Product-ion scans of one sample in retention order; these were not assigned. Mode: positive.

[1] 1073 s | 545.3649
86.0961 5
104.1066 19
105.1098 4
124.9993 3
184.0730 42
185.0767 8
503.3190 6
545.3650 100

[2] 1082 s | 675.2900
178.0490 10
418.2093 10
419.2109 16
420.2148 15
456.2438 19
457.2538 31
458.2562 18
484.2768 13
485.2810 10
487.2217 22
499.2332 12
500.2352 16
501.2400 45
502.2466 20
511.2560 10
527.2513 20
537.2448 16
538.2480 12
539.2552 50
542.2776 13
543.2847 54
544.2910 12
557.2714 24
559.2420 16
569.2638 10
570.2727 13
571.2818 63
573.2581 14
586.2628 10
587.2810 33
588.2826 100
597.2592 29
615.2755 30
629.2850 10
631.2963 11
657.2732 9

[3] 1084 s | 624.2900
156.1018 22
434.2634 10
452.2720 10
490.2900 9
508.3009 35
525.3181 6
526.3114 100

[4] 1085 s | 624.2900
156.1017 22
434.2632 9
452.2725 10
490.2892 8
508.3006 34
525.3159 7
526.3113 100
624.2820 4

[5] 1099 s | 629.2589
425.2334 6
426.2407 7
455.2064 36
456.2121 14
469.2228 36
470.2292 47
471.2343 7
479.2430 5
480.2491 4
481.2598 9
496.2029 21
497.2562 42
498.2598 16
507.2386 46
508.2426 16
511.2349 17
512.2360 7
513.2083 10
524.2457 7
525.2488 37
526.2516 11
527.2274 13
530.2513 8
533.2152 5
541.2435 19
542.2509 100
543.2557 20
551.2278 45
552.2332 16
569.2376 48
570.2427 17
585.2705 9
611.2477 6

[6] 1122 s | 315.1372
300.1138 2
315.1373 100

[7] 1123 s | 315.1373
300.1136 2
315.1373 100

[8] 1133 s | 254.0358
131.0728 5
158.0963 24
173.1198 100
254.0359 80

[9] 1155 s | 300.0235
131.0726 5
158.0960 73
173.1195 100
300.0249 52

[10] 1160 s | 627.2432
453.1883 6
481.1849 9
495.2042 13
496.2069 5
510.2209 4
523.2321 7
551.2269 13
554.2161 9
568.2307 100
583.2529 5
627.2426 23

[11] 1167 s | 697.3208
54.9004 2
91.0500 2
91.0552 2
95.8551 2
115.8840 2
167.0076 2
189.0913 2
211.7600 2
414.4415 2
422.2256 2
459.8035 2
624.2900 10
625.2985 4
638.3054 4
662.8374 2
697.3205 100

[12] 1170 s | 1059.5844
77.9890 5
88.9117 5
101.0550 5
126.1460 6
170.1441 5
238.8773 5
256.1305 6
261.1555 6
279.1193 31
302.1192 6
341.8715 6
380.1298 6
387.2146 14
419.2411 15
473.1630 6
474.6794 6
505.6988 6
556.1324 6
619.6730 6
631.3452 11
663.3424 16
751.9318 6
803.4468 17
1027.5562 11
1041.5839 12
1041.8413 6
1059.5813 100

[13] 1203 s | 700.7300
61.0405 4
134.1337 4
153.0005 19
171.1174 4
176.0883 4
177.9899 4
209.0579 5
280.8625 16
282.8607 16
289.9737 12
298.0972 8
363.9904 7
370.2275 4
376.0069 4
379.0138 8
391.6635 4
401.7236 4
432.8539 7
434.8513 9
442.9077 13
444.9047 9
457.9357 7
503.1966 4
538.8494 100
540.8481 36
604.7385 29

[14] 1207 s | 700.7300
57.9277 5
63.0020 5
83.9862 5
107.8560 5
109.0078 5
124.1395 6
140.9106 5
152.9999 10
170.1134 6
170.9994 5
196.0243 8
209.1526 6
225.1285 5
245.9594 6
247.9954 5
248.2525 6
251.1417 6
270.2633 5
280.8631 16
282.8607 16
289.9778 11
325.9454 6
370.4207 6
378.0055 8
379.0139 9
382.8220 5
410.4120 7
432.8546 9
434.8478 6
468.9400 6
538.8493 100
540.8488 20
564.3721 8
604.7440 26
627.1616 6

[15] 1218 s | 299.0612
56.9840 34
66.0988 31
100.1187 31
113.9168 33
121.1001 34
122.0709 59
131.0849 72
133.1010 40
137.0970 36
143.0853 30
157.1921 35
171.0801 40
171.1166 54
173.0955 59
197.1320 74
211.1120 34
211.1492 53
225.1270 56
225.1630 39
235.1447 34
239.1420 79
239.1785 79
253.1582 53
253.1944 85
257.8659 35
267.1174 58
281.1556 54
281.1899 100
284.1169 84
284.8491 34
287.9984 36

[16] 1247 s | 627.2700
195.0834 5
268.1571 5
362.7985 5
397.9110 4
405.4338 5
451.2116 7
452.2145 12
453.2195 28
465.2250 12
466.2320 20
467.2342 39
468.2418 33
479.2680 6
493.2142 9
494.2077 22
494.2651 12
495.2671 45
496.2742 7
503.2432 8
504.2429 10
505.2477 30
511.2237 12
521.2479 9
522.2550 7
523.2617 38
524.2336 7
525.2377 23
528.2628 8
538.2532 11
539.2562 36
540.2616 100
549.2402 20
566.2461 9
567.2478 53
583.2800 9
627.2718 6

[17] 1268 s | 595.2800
461.2268 7
462.2322 9
463.2387 6
507.2266 7
533.2546 7
534.2575 15
535.2596 96
536.2631 5
595.2803 100

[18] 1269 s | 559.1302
91.0534 6
154.9811 4
165.0697 12
179.0847 10
193.1009 16
194.1087 49
196.9946 4
198.9936 100
222.1039 7
262.2270 4
275.0245 38
282.9330 4
283.1319 18
338.1302 4
339.1379 12
395.2001 11
396.2115 4
460.3797 5
501.1928 5
559.1307 4

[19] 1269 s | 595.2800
461.2282 5
462.2309 9
463.2382 7
507.2270 5
533.2523 7
534.2559 16
535.2598 88
566.2396 4
567.2885 4
595.2806 100

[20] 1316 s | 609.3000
147.1932 4
310.3087 9
311.2936 4
331.9258 4
461.2254 10
462.2324 7
463.2382 9
475.2086 18
502.2373 7
507.2348 6
533.2540 67
547.2700 6
548.2734 15
549.2757 100
565.2795 34
577.2673 7
609.2958 80

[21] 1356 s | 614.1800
91.0569 100
92.0558 18
93.0537 26
114.0730 20
149.0437 13
167.0549 38
168.0553 9
169.0519 18
239.0948 35
240.0947 17
241.0913 41
242.0913 12
243.0871 9
270.9751 16
271.9745 10
285.0075 22
286.0098 13
287.0070 51
288.0070 14
289.0043 17
299.0609 15
300.0614 24
301.0583 63
302.0581 15
303.0187 10
303.0563 13
304.0189 10
305.0182 25
346.9728 16
348.9726 9
357.0685 31
358.0672 12
359.0662 20
420.9918 13
421.9938 10
422.9917 18

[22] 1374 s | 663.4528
327.0782 4
383.1405 28
439.2029 80
495.2657 100
551.3262 6

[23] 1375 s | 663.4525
327.0778 5
383.1406 28
439.2029 77
495.2656 100
496.2693 5
551.3275 6

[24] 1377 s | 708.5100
383.1395 7
439.2022 33
495.2651 100
551.3275 22

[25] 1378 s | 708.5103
383.1414 6
439.2028 33
495.2654 100
551.3279 21

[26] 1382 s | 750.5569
71.0855 10
85.1011 4
246.9104 4
327.0774 95
453.2178 100
579.3596 34
705.4951 6

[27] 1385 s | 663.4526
383.1403 25
439.2029 74
495.2655 100
551.3297 6

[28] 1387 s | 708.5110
69.8937 4
236.1487 12
327.0768 8
328.0809 7
329.0835 8
383.1399 8
439.2021 32
454.2230 4
495.2657 100
551.3258 24
688.7461 4

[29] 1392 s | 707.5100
63.0720 6
71.0849 23
77.0094 6
85.1010 19
87.9798 6
90.0306 6
107.1364 6
241.1421 7
307.8131 6
327.0771 77
328.0808 100
329.0833 45
343.7954 8
434.0252 7
453.2204 15
454.2210 55
455.2237 41
500.5889 6
505.0725 6
581.3633 21

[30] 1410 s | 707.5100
59.0336 4
71.0853 21
72.0884 6
85.1003 18
123.9729 5
327.0779 89
328.0814 100
329.0837 50
331.8540 5
399.3041 5
440.9282 5
453.2144 15
454.2225 54
455.2248 59
467.4098 5
479.1906 5
580.3591 10
581.3622 13
588.2622 6
678.1442 5

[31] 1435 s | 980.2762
88.8892 4
91.0571 29
114.0729 5
149.0443 18
167.0550 57
177.9725 4
201.0560 4
221.0826 16
225.0423 46
227.0203 10
239.0947 60
268.9764 12
281.0508 11
283.0294 7
285.0096 18
299.0614 100
303.0182 13
313.9064 4
338.3575 5
342.9954 9
344.9777 25
355.0696 18
359.0280 65
415.0334 5
418.9927 12
448.1929 4
462.5067 4
535.4955 5
545.1202 5
726.1772 5
746.1458 5
746.5052 5

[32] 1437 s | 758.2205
91.0570 39
114.0730 8
149.0444 16
167.0551 47
221.0838 8
225.0427 19
227.0225 6
239.0947 33
268.9780 5
281.0488 11
285.0084 11
299.0611 100
303.0202 7
342.9981 5
344.9759 26
355.0693 8
359.0275 50
415.0335 7

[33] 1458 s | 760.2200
66.9738 6
91.0570 72
114.0729 10
149.0450 22
149.1907 5
167.0553 66
168.0567 13
206.8179 5
221.0852 7
225.0426 27
226.0404 6
227.0209 9
227.0397 10
239.0948 34
240.0938 19
241.0938 11
268.7644 6
281.0502 11
283.0535 6
285.0094 6
286.0933 5
287.0032 5
299.0611 100
300.0615 50
301.0598 50
303.0205 9
344.9741 23
345.9763 8
346.9722 15
359.0272 44
360.0287 20
361.0266 48
370.1866 5
570.9725 5
582.2448 6
746.3932 6

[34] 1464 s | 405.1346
78.0379 4
115.9638 100
116.9834 7
127.9997 10
130.9995 9
133.9745 86
139.9870 5
139.9997 10
140.9950 5
143.0002 13
145.0156 37
154.0153 8
155.0363 11
155.9954 29
156.9903 27
157.0146 5
158.0099 8
159.0305 6
161.0095 9
168.0311 9
170.0101 5
171.0302 9
173.0098 6
173.0466 17
211.0988 13
213.9311 22
231.9419 24
241.1085 9

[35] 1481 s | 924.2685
59.9708 5
66.9197 4
73.0461 13
91.0569 40
104.9293 5
110.9149 4
111.0628 5
113.9268 5
118.8513 5
149.0435 9
167.0552 31
185.1332 5
190.0721 5
223.0631 25
225.0425 36
239.0922 14
246.1201 6
248.1488 5
268.9788 29
281.0494 13
285.0089 75
286.9873 7
299.0611 100
303.0189 38
323.9034 5
341.0133 10
342.9943 10
344.9744 6
355.0685 53
359.0272 90
373.0781 7
525.8940 5
584.8951 5

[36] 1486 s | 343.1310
57.0526 2
65.9763 2
85.0487 2
91.0565 5
107.0282 2
326.9841 2
343.1357 100

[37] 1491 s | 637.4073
198.9738 5
303.1903 37
379.1883 100
397.1965 7
637.4128 21

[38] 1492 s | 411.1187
77.9245 7
86.0785 7
92.0981 6
97.0316 6
98.8652 6
100.9403 6
209.7823 7
267.8993 6
278.7810 7
296.2008 7
343.1314 100

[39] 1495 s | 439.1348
118.9671 12
191.0166 13
191.0351 10
192.0093 12
193.0314 53
195.0108 15
205.0315 13
207.0123 13
207.0467 19
209.0264 40
210.0345 13
219.0460 19
220.0570 14
221.0627 43
232.0751 14
233.0612 29
233.0815 19
234.0705 77
235.0782 100
247.0766 11
248.0860 84
249.0944 23
251.0742 19
262.1003 12
275.1103 20
276.1180 25
288.9803 13
313.0195 16
313.1464 16
315.0365 13
336.1628 55
355.0662 11
411.1150 23
416.1184 31
434.1303 67
439.1394 12

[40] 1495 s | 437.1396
116.9716 12
189.0204 11
190.0159 11
191.0363 47
193.0157 15
203.0372 8
205.0160 10
205.0520 22
207.0313 34
208.0396 12
217.0526 15
218.0604 25
219.0677 60
231.0689 28
232.0758 85
233.0834 100
235.0624 10
245.0845 13
246.0911 73
247.0990 20
249.0784 16
260.1070 9
273.1159 20
274.1228 24
286.9890 9
299.0237 8
311.0243 14
311.1514 10
312.0328 9
313.0387 10
334.1674 45
357.1820 8
409.1178 19
414.1239 33
432.1345 56
437.1414 14

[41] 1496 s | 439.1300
118.9668 15
192.0110 16
193.0314 53
195.0102 19
207.0093 12
207.0471 25
209.0265 41
210.0341 14
219.0459 19
219.0656 9
220.0558 31
221.0626 60
232.0751 19
233.0613 31
233.0816 14
234.0709 100
235.0783 93
246.0894 9
247.0784 14
248.0859 83
249.0935 20
251.0708 9
262.1004 11
275.1087 21
276.1178 23
288.9849 17
301.0183 12
313.0187 18
313.1426 8
314.0243 10
315.0333 12
336.1630 49
355.0673 14
411.1144 21
416.1183 37
434.1302 76

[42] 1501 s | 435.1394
209.0259 5
267.0809 4
269.0974 8
351.0710 7
365.0706 6
367.0648 10
369.0811 33
379.0844 4
387.0921 6
389.1071 37
392.0963 7
407.1177 100
412.1228 41
430.1331 24
435.1366 12

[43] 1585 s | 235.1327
88.8928 17
95.0849 18
105.0330 23
127.1212 15
133.1008 28
147.0797 30
149.0232 100
151.0747 35
151.1567 18
157.1017 16
161.0964 27
161.1324 39
165.0901 24
171.1161 15
174.1298 16
175.0743 59
175.1107 62
179.1064 75
189.0904 40
189.1267 60
192.1030 15
192.1603 17
193.1221 89
207.0807 19
207.1002 33
207.1161 24
207.1379 30
217.0850 25
217.1227 38
217.8193 16
217.8405 17

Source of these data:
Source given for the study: environmental samples
MS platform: Q Exactive
Preparation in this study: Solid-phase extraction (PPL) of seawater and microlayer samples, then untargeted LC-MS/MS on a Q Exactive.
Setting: seaspray mesocosm
Extract: solid-phase extraction (PPL)
Material: dissolved organic matter
Study: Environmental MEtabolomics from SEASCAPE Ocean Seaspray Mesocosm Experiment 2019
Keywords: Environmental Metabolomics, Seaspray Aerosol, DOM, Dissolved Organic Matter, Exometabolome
